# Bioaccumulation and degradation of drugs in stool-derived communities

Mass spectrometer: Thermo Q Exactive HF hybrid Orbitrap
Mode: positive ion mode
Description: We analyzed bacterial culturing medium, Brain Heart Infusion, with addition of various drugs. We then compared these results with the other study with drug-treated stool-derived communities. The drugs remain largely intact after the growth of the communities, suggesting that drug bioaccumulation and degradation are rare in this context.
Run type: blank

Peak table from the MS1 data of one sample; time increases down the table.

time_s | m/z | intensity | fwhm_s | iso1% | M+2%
104 | 268.104 | 3.7e5 | 5 | - | -
104 | 125.107 | 3.1e5 | 17 | - | -
104 | 60.058 | 2.0e5 | 2 | - | -
104 | 183.030 | 1.3e5 | 13 | - | -
104 | 218.211 | 1.3e5 | 8 | - | -
104 | 277.191 | 1.3e5 | 9 | - | -
104 | 134.045 | 1.1e5 | 34 | - | -
104 | 153.066 | 8.1e4 | 7 | - | -
104 | 330.337 | 6.8e4 | 7 | - | -
104 | 73.065 | 5.8e4 | 5 | - | -
104 | 143.963 | 5.6e4 | 7 | - | -
104 | 141.102 | 5.2e4 | 3 | - | -
104 | 289.889 | 1.8e5 | 18 | - | -
104 | 332.911 | 1.7e5 | 18 | - | -
104 | 139.087 | 9.5e4 | 17 | - | -
104 | 304.892 | 9.2e4 | 63 | - | -
104 | 221.154 | 8.3e4 | 5 | - | -
104 | 309.227 | 7.6e4 | 12 | - | -
104 | 183.001 | 7.4e4 | 10 | - | -
104 | 72.938 | 1.4e5 | 8 | - | -
104 | 214.109 | 1.1e5 | 5 | - | -
104 | 109.101 | 8.4e4 | 22 | - | -
104 | 167.082 | 7.9e4 | 36 | - | -
104 | 153.091 | 6.5e4 | 11 | - | -
104 | 294.206 | 6.3e4 | 3 | - | -
104 | 75.056 | 4.8e4 | 3 | - | -
105 | 158.118 | 6.2e5 | 115 | - | -
105 | 77.039 | 2.1e5 | 4 | - | -
105 | 246.243 | 1.6e5 | 4 | - | -
105 | 111.969 | 1.4e5 | 18 | - | -
105 | 96.972 | 7.8e4 | 4 | - | -
105 | 186.185 | 7.5e4 | 4 | - | -
105 | 344.228 | 6.9e4 | 5 | - | -
105 | 114.066 | 8.5e5 | 4 | - | -
105 | 139.123 | 4.3e5 | 19 | - | -
105 | 214.101 | 2.4e5 | 7 | - | -
105 | 95.061 | 9.6e4 | 13 | - | -
105 | 243.017 | 6.7e4 | 3 | - | -
105 | 146.060 | 6.7e4 | 5 | - | -
105 | 142.004 | 6.6e4 | 24 | - | -
105 | 143.107 | 6.1e4 | 4 | - | -
105 | 110.519 | 6.1e4 | 3 | - | -
106 | 359.819 | 2.5e5 | 21 | - | -
106 | 77.999 | 1.1e5 | 11 | - | -
106 | 318.792 | 9.0e4 | 17 | - | -
106 | 160.023 | 7.9e4 | 9 | - | -
106 | 213.214 | 7.3e4 | 10 | - | -
106 | 197.001 | 7.2e4 | 12 | - | -
106 | 80.021 | 6.9e4 | 10 | - | -
106 | 336.803 | 6.9e4 | 23 | - | -
106 | 215.081 | 6.1e4 | 6 | - | -
106 | 137.998 | 5.8e4 | 4 | - | -
106 | 156.102 | 5.2e4 | 4 | - | -
106 | 299.913 | 2.3e5 | 35 | - | -
106 | 113.071 | 1.7e5 | 6 | - | -
106 | 214.148 | 1.6e5 | 8 | - | -
106 | 155.082 | 1.3e5 | 12 | - | -
106 | 258.036 | 1.0e5 | 2 | - | -
106 | 134.118 | 1.0e5 | 13 | - | -
106 | 169.097 | 9.5e4 | 18 | - | -
106 | 170.985 | 9.2e4 | 14 | - | -
106 | 400.845 | 8.8e4 | 10 | - | -
106 | 98.514 | 7.1e4 | 4 | - | -
106 | 189.113 | 6.1e4 | 3 | - | -
107 | 109.522 | 1.4e5 | 15 | - | -
107 | 175.138 | 9.6e4 | 2 | - | -
107 | 81.045 | 8.4e4 | 46 | - | -
107 | 395.796 | 7.8e4 | 4 | - | -
107 | 407.821 | 1.9e5 | 22 | - | -
107 | 440.125 | 1.5e5 | 2 | - | -
107 | 141.091 | 7.5e4 | 7 | - | -
107 | 409.820 | 7.0e4 | 12 | - | -
107 | 97.515 | 1.7e5 | 11 | - | -
107 | 73.077 | 1.5e5 | 9 | - | -
107 | 478.823 | 1.4e5 | 16 | - | -
107 | 279.207 | 8.2e4 | 4 | - | -
107 | 99.513 | 6.8e4 | 2 | - | -
107 | 291.885 | 6.2e4 | 8 | - | -
108 | 156.138 | 5.7e5 | 22 | - | -
108 | 130.050 | 2.6e5 | 27 | - | -
108 | 110.071 | 1.4e5 | 34 | - | -
108 | 84.064 | 8.9e4 | 19 | - | -
108 | 95.974 | 7.9e4 | 22 | - | -
108 | 216.138 | 7.1e4 | 14 | - | -
108 | 192.102 | 6.9e4 | 12 | - | -
108 | 163.991 | 6.1e4 | 3 | - | -
108 | 199.144 | 4.9e4 | 6 | - | -
108 | 142.123 | 6.0e5 | 28 | - | -
108 | 214.101 | 2.4e5 | 7 | - | -
108 | 180.022 | 1.3e5 | 20 | - | -
108 | 277.860 | 9.5e4 | 7 | - | -
108 | 163.098 | 9.4e4 | 18 | - | -
108 | 214.970 | 8.5e4 | 6 | - | -
108 | 193.959 | 6.4e4 | 2 | - | -
108 | 88.127 | 6.3e4 | 14 | - | -
108 | 93.074 | 5.1e4 | 6 | - | -
108 | 221.138 | 5.0e4 | 2 | - | -
109 | 104.107 | 6.3e5 | 5 | - | -
109 | 115.123 | 3.0e5 | 17 | - | -
109 | 212.074 | 2.7e5 | 57 | - | -
109 | 112.157 | 2.1e5 | 4 | - | -
109 | 437.796 | 1.8e5 | 17 | - | -
109 | 82.066 | 1.7e5 | 10 | - | -
109 | 127.087 | 1.5e5 | 23 | - | -
109 | 99.056 | 1.4e5 | 39 | - | -
109 | 455.806 | 8.8e4 | 3 | - | -
109 | 114.161 | 7.8e4 | 4 | - | -
109 | 183.102 | 7.6e4 | 11 | - | -
109 | 186.185 | 6.2e4 | 8 | - | -
109 | 112.051 | 5.4e4 | 5 | - | -
109 | 364.798 | 8.0e4 | 3 | - | -
109 | 88.097 | 7.8e4 | 12 | - | -
109 | 170.154 | 6.8e4 | 3 | - | -
109 | 357.823 | 6.8e4 | 5 | - | -
109 | 137.071 | 6.5e4 | 8 | - | -
109 | 182.940 | 1.1e5 | 18 | - | -
109 | 138.103 | 9.3e4 | 23 | - | -
109 | 107.518 | 7.9e4 | 15 | - | -
109 | 294.206 | 7.6e4 | 3 | - | -
109 | 183.032 | 7.0e4 | 14 | - | -
109 | 282.910 | 5.5e4 | 6 | - | -
110 | 80.050 | 2.2e5 | 21 | - | -
110 | 77.039 | 1.7e5 | 9 | - | -
110 | 246.863 | 1.5e5 | 17 | - | -
110 | 98.014 | 1.0e5 | 17 | - | -
110 | 103.125 | 9.0e4 | 13 | - | -
110 | 409.820 | 6.5e4 | 11 | - | -
110 | 140.107 | 5.8e4 | 5 | - | -
110 | 175.119 | 4.6e5 | 26 | - | -
110 | 150.058 | 4.0e5 | 34 | - | -
110 | 99.014 | 1.7e5 | 7 | - | -
110 | 184.181 | 8.0e4 | 34 | - | -
110 | 126.077 | 6.9e4 | 49 | - | -
110 | 183.149 | 6.3e4 | 3 | - | -
110 | 221.153 | 5.9e4 | 9 | - | -
110 | 464.757 | 5.8e4 | 9 | - | -
110 | 404.816 | 5.5e4 | 2 | - | -
110 | 131.118 | 5.0e4 | 3 | - | -
111 | 214.145 | 1.5e5 | 16 | - | -
111 | 141.102 | 8.6e4 | 7 | - | -
111 | 124.112 | 8.3e4 | 18 | - | -
111 | 183.983 | 5.2e4 | 3 | - | -
111 | 139.996 | 5.1e4 | 2 | - | -
111 | 293.196 | 4.9e4 | 6 | - | -
111 | 197.129 | 1.5e5 | 22 | - | -
111 | 99.092 | 8.4e4 | 9 | - | -
111 | 159.149 | 5.5e4 | 6 | - | -
111 | 193.959 | 5.5e4 | 4 | - | -
111 | 194.118 | 5.2e4 | 3 | - | -
111 | 181.015 | 4.4e4 | 2 | - | -
112 | 111.092 | 7.0e5 | 14 | - | -
112 | 193.108 | 3.1e5 | 10 | - | -
112 | 143.126 | 6.6e4 | 7 | - | -
112 | 275.043 | 5.9e4 | 3 | - | -
112 | 145.954 | 5.9e4 | 10 | - | -
112 | 168.138 | 5.7e4 | 3 | - | -
112 | 117.139 | 5.5e4 | 9 | - | -
112 | 155.994 | 4.9e4 | 10 | - | -
112 | 132.066 | 4.2e4 | 3 | - | -
112 | 147.113 | 3.5e5 | 28 | - | -
112 | 98.097 | 2.7e5 | 9 | - | -
112 | 124.113 | 1.0e5 | 8 | - | -
112 | 153.102 | 7.3e4 | 8 | - | -
112 | 372.978 | 6.1e4 | 3 | - | -
112 | 226.180 | 5.6e4 | 2 | - | -
112 | 103.054 | 5.2e4 | 4 | - | -
112 | 124.092 | 1.1e5 | 7 | - | -
112 | 101.108 | 1.1e5 | 8 | - | -
112 | 185.165 | 8.5e4 | 7 | - | -
112 | 306.902 | 8.0e4 | 21 | - | -
112 | 167.154 | 7.3e4 | 2 | - | -
112 | 153.066 | 5.6e4 | 3 | - | -
113 | 280.162 | 7.0e4 | 4 | - | -
113 | 161.117 | 6.6e4 | 6 | - | -
113 | 89.071 | 6.6e4 | 5 | - | -
113 | 159.157 | 6.5e4 | 2 | - | -
113 | 184.133 | 5.4e4 | 2 | - | -
113 | 214.031 | 1.5e5 | 14 | - | -
113 | 124.061 | 9.1e4 | 13 | - | -
113 | 99.081 | 5.7e4 | 8 | - | -
113 | 112.039 | 5.3e4 | 3 | - | -
113 | 173.128 | 5.0e4 | 9 | - | -
113 | 196.151 | 4.6e4 | 4 | - | -
114 | 157.134 | 7.8e4 | 6 | - | -
114 | 197.167 | 7.8e4 | 14 | - | -
114 | 96.972 | 5.9e4 | 13 | - | -
114 | 214.148 | 1.4e5 | 12 | - | -
114 | 125.084 | 1.3e5 | 9 | - | -
114 | 99.014 | 1.0e5 | 3 | - | -
114 | 158.985 | 7.8e4 | 7 | - | -
114 | 209.154 | 5.6e4 | 2 | - | -
114 | 183.149 | 5.2e4 | 4 | - | -
114 | 201.976 | 4.8e4 | 5 | - | -
114 | 88.076 | 7.6e5 | 33 | - | -
114 | 118.123 | 3.3e5 | 19 | - | -
114 | 247.038 | 9.8e4 | 15 | - | -
114 | 170.096 | 6.6e4 | 35 | - | -
114 | 328.012 | 4.2e4 | 4 | - | -
115 | 87.092 | 1.3e5 | 13 | - | -
115 | 184.108 | 9.3e4 | 15 | - | -
115 | 214.109 | 8.5e4 | 8 | - | -
115 | 230.085 | 7.7e4 | 22 | - | -
115 | 90.057 | 7.5e4 | 9 | - | -
115 | 112.087 | 6.6e4 | 10 | - | -
115 | 102.066 | 5.9e4 | 16 | - | -
115 | 114.964 | 3.4e4 | 2 | - | -
115 | 66.116 | 7.5e5 | 3 | - | -
115 | 116.107 | 3.4e5 | 35 | - | -
115 | 142.959 | 1.4e5 | 4 | - | -
115 | 182.976 | 1.3e5 | 4 | - | -
115 | 316.891 | 9.2e4 | 24 | - | -
115 | 183.113 | 8.7e4 | 7 | - | -
115 | 300.202 | 5.5e4 | 5 | - | -
116 | 133.072 | 8.5e5 | 2 | - | -
116 | 84.126 | 4.1e5 | 2 | - | -
116 | 232.997 | 3.1e5 | 2 | - | -
116 | 143.185 | 2.7e5 | 2 | - | -
116 | 86.130 | 1.9e5 | 2 | - | -
116 | 171.028 | 1.9e5 | 2 | - | -
116 | 90.067 | 1.3e5 | 2 | - | -
116 | 200.012 | 1.1e5 | 11 | - | -
116 | 222.968 | 9.7e4 | 2 | - | -
116 | 196.119 | 9.0e4 | 21 | - | -
116 | 395.795 | 8.4e4 | 13 | - | -
116 | 332.922 | 7.5e4 | 2 | - | -
116 | 159.121 | 7.2e4 | 14 | - | -
116 | 134.060 | 6.4e4 | 9 | - | -
116 | 304.902 | 5.7e4 | 4 | - | -
116 | 156.102 | 5.5e4 | 8 | - | -
116 | 60.058 | 6.9e5 | 5 | - | -
116 | 97.076 | 3.0e5 | 19 | - | -
116 | 139.999 | 8.7e4 | 11 | - | -
116 | 595.588 | 7.3e4 | 7 | - | -
116 | 88.040 | 7.0e4 | 24 | - | -
116 | 182.940 | 6.7e4 | 12 | - | -
116 | 168.123 | 6.0e4 | 3 | - | -
116 | 219.157 | 5.9e4 | 33 | - | -
116 | 76.076 | 3.4e5 | 2 | - | -
116 | 93.074 | 6.1e4 | 16 | - | -
116 | 386.874 | 5.6e4 | 17 | - | -
116 | 141.091 | 5.6e4 | 9 | - | -
116 | 137.998 | 4.4e4 | 4 | - | -
117 | 214.035 | 1.3e5 | 4 | - | -
117 | 196.159 | 1.2e5 | 19 | - | -
117 | 99.014 | 9.1e4 | 5 | - | -
117 | 171.993 | 7.6e4 | 8 | - | -
117 | 213.160 | 6.5e4 | 15 | - | -
117 | 108.074 | 6.2e4 | 33 | - | -
117 | 160.023 | 5.9e4 | 8 | - | -
117 | 184.144 | 5.3e4 | 3 | - | -
117 | 140.082 | 5.2e4 | 6 | - | -
117 | 145.050 | 4.9e4 | 3 | - | -
117 | 163.171 | 4.5e4 | 42 | - | -
117 | 721.506 | 1.5e5 | 10 | 53 | -
117 | 124.082 | 1.1e5 | 7 | - | -
117 | 623.619 | 6.0e4 | 5 | - | -
117 | 194.118 | 5.5e4 | 12 | - | -
118 | 254.223 | 3.0e5 | 10 | 20 | -
118 | 179.035 | 1.4e5 | 4 | - | -
118 | 442.400 | 1.2e5 | 7 | - | -
118 | 245.128 | 5.2e4 | 8 | - | -
118 | 330.009 | 5.1e4 | 10 | - | -
118 | 125.096 | 5.1e4 | 5 | - | -
118 | 188.107 | 4.9e4 | 5 | - | -
118 | 165.137 | 4.8e4 | 7 | - | -
118 | 272.143 | 1.0e5 | 8 | - | -
118 | 214.070 | 8.3e4 | 6 | - | -
118 | 181.033 | 6.4e4 | 4 | - | -
118 | 167.082 | 5.7e4 | 4 | - | -
118 | 392.247 | 4.1e4 | 3 | - | -
119 | 193.959 | 6.4e4 | 12 | - | -
119 | 117.114 | 4.8e4 | 4 | - | -
119 | 221.138 | 4.7e4 | 7 | - | -
119 | 228.008 | 4.6e4 | 5 | - | -
119 | 400.846 | 4.4e4 | 2 | - | -
119 | 90.092 | 4.7e5 | 3 | - | -
119 | 182.976 | 1.1e5 | 6 | - | -
119 | 380.887 | 4.9e4 | 15 | - | -
119 | 148.097 | 4.7e4 | 13 | - | -
119 | 332.861 | 3.8e4 | 6 | - | -
119 | 376.212 | 1.6e5 | 2 | - | -
119 | 139.050 | 1.3e5 | 12 | - | -
119 | 287.980 | 1.1e5 | 24 | - | -
119 | 397.793 | 6.8e4 | 5 | - | -
119 | 251.150 | 6.1e4 | 3 | - | -
119 | 182.998 | 4.4e4 | 3 | - | -
119 | 293.195 | 3.4e4 | 4 | - | -
120 | 73.077 | 1.7e5 | 5 | - | -
120 | 135.129 | 1.2e5 | 2 | - | -
120 | 340.155 | 1.1e5 | 2 | - | -
120 | 128.082 | 5.8e4 | 13 | - | -
120 | 198.134 | 3.6e4 | 3 | - | -
120 | 130.098 | 1.4e5 | 12 | - | -
120 | 196.180 | 1.1e5 | 4 | - | -
120 | 185.165 | 1.1e5 | 3 | - | -
120 | 146.060 | 6.9e4 | 19 | - | -
120 | 152.071 | 5.5e4 | 8 | - | -
120 | 100.040 | 5.0e4 | 5 | - | -
120 | 137.998 | 4.8e4 | 3 | - | -
120 | 252.181 | 4.6e4 | 3 | - | -
120 | 179.128 | 4.3e4 | 3 | - | -
120 | 275.277 | 4.0e4 | 5 | - | -
120 | 153.091 | 4.0e4 | 5 | - | -
121 | 168.123 | 6.2e4 | 8 | - | -
121 | 663.454 | 4.9e4 | 8 | - | -
121 | 140.107 | 4.6e4 | 5 | - | -
121 | 432.238 | 4.6e4 | 4 | - | -
121 | 102.075 | 4.2e4 | 9 | - | -
121 | 159.157 | 3.9e4 | 6 | - | -
121 | 170.027 | 3.7e4 | 2 | - | -
121 | 102.109 | 3.6e4 | 3 | - | -
121 | 77.039 | 1.5e5 | 3 | - | -
121 | 134.118 | 1.2e5 | 4 | - | -
121 | 140.071 | 6.0e4 | 6 | - | -
121 | 361.908 | 5.8e4 | 13 | - | -
121 | 99.092 | 5.2e4 | 5 | - | -
121 | 170.129 | 5.2e4 | 3 | - | -
121 | 330.170 | 5.0e4 | 4 | - | -
121 | 152.082 | 4.1e4 | 6 | - | -
121 | 153.102 | 3.8e4 | 9 | - | -
121 | 182.978 | 7.6e4 | 4 | - | -
121 | 145.122 | 5.3e4 | 5 | - | -
121 | 306.902 | 5.2e4 | 3 | - | -
121 | 208.127 | 5.0e4 | 7 | - | -
121 | 140.155 | 4.9e4 | 2 | - | -
121 | 195.088 | 4.6e4 | 14 | - | -
121 | 127.050 | 3.5e4 | 4 | - | -
122 | 97.515 | 6.8e4 | 3 | - | -
122 | 595.588 | 6.4e4 | 10 | - | -
122 | 160.973 | 4.1e4 | 3 | - | -
122 | 332.893 | 5.7e4 | 12 | - | -
122 | 282.910 | 5.4e4 | 7 | - | -
122 | 191.128 | 5.2e4 | 7 | - | -
122 | 131.090 | 4.8e4 | 5 | - | -
123 | 168.066 | 1.8e5 | 7 | - | -
123 | 214.144 | 9.3e4 | 3 | - | -
123 | 60.067 | 8.9e4 | 2 | - | -
123 | 196.218 | 5.0e4 | 2 | - | -
123 | 328.012 | 4.0e4 | 3 | - | -
123 | 196.126 | 2.9e4 | 3 | - | -
123 | 385.245 | 6.5e4 | 8 | - | -
123 | 566.570 | 5.5e4 | 3 | - | -
123 | 722.510 | 5.2e4 | 13 | - | -
123 | 294.173 | 4.8e4 | 5 | - | -
123 | 339.860 | 4.0e4 | 6 | - | -
124 | 215.980 | 8.6e4 | 16 | - | -
124 | 99.014 | 5.3e4 | 4 | - | -
124 | 173.129 | 4.1e4 | 8 | - | -
124 | 163.095 | 3.7e4 | 2 | - | -
124 | 332.860 | 6.1e4 | 5 | - | -
124 | 117.139 | 5.5e4 | 13 | - | -
124 | 223.097 | 3.3e4 | 5 | - | -
124 | 101.071 | 8.1e5 | 15 | - | -
124 | 77.040 | 1.7e5 | 9 | - | -
124 | 442.400 | 1.3e5 | 11 | - | -
124 | 214.074 | 1.0e5 | 12 | - | -
124 | 179.035 | 9.1e4 | 3 | - | -
124 | 103.062 | 6.8e4 | 2 | - | -
124 | 307.900 | 6.1e4 | 3 | - | -
124 | 188.128 | 5.8e4 | 30 | - | -
124 | 145.122 | 4.1e4 | 4 | - | -
124 | 212.165 | 3.9e4 | 3 | - | -
124 | 73.065 | 3.8e4 | 4 | - | -
124 | 473.265 | 3.8e4 | 6 | - | -
124 | 235.169 | 3.7e4 | 7 | - | -
125 | 152.047 | 7.1e4 | 15 | - | -
125 | 174.128 | 5.9e4 | 25 | - | -
125 | 145.986 | 5.8e4 | 12 | - | -
125 | 623.619 | 5.3e4 | 7 | - | -
125 | 141.102 | 4.0e4 | 9 | - | -
125 | 190.123 | 3.9e4 | 4 | - | -
125 | 166.091 | 3.6e4 | 7 | - | -
125 | 136.112 | 3.5e4 | 2 | - | -
125 | 170.129 | 8.2e4 | 3 | - | -
125 | 196.155 | 5.4e4 | 9 | - | -
125 | 371.850 | 4.5e4 | 8 | - | -
125 | 185.128 | 4.1e4 | 3 | - | -
126 | 337.142 | 6.1e4 | 12 | - | -
126 | 244.191 | 4.3e4 | 3 | - | -
126 | 137.107 | 3.9e4 | 7 | - | -
126 | 156.113 | 7.0e4 | 5 | - | -
126 | 169.122 | 5.1e4 | 10 | - | -
126 | 191.128 | 3.9e4 | 3 | - | -
126 | 117.114 | 7.0e4 | 7 | - | -
126 | 161.117 | 5.8e4 | 23 | - | -
126 | 335.877 | 4.6e4 | 6 | - | -
126 | 132.130 | 4.4e4 | 5 | - | -
126 | 158.985 | 4.0e4 | 6 | - | -
126 | 188.107 | 3.8e4 | 6 | - | -
126 | 413.761 | 2.9e4 | 3 | - | -
127 | 60.056 | 2.6e5 | 13 | - | -
127 | 142.098 | 6.9e4 | 15 | - | -
127 | 255.226 | 6.0e4 | 11 | - | -
127 | 309.227 | 5.2e4 | 12 | - | -
127 | 317.890 | 5.0e4 | 10 | - | -
127 | 192.102 | 5.0e4 | 20 | - | -
127 | 168.920 | 5.0e4 | 8 | - | -
127 | 145.954 | 4.9e4 | 6 | - | -
127 | 132.075 | 3.9e4 | 3 | - | -
127 | 286.249 | 3.8e4 | 7 | - | -
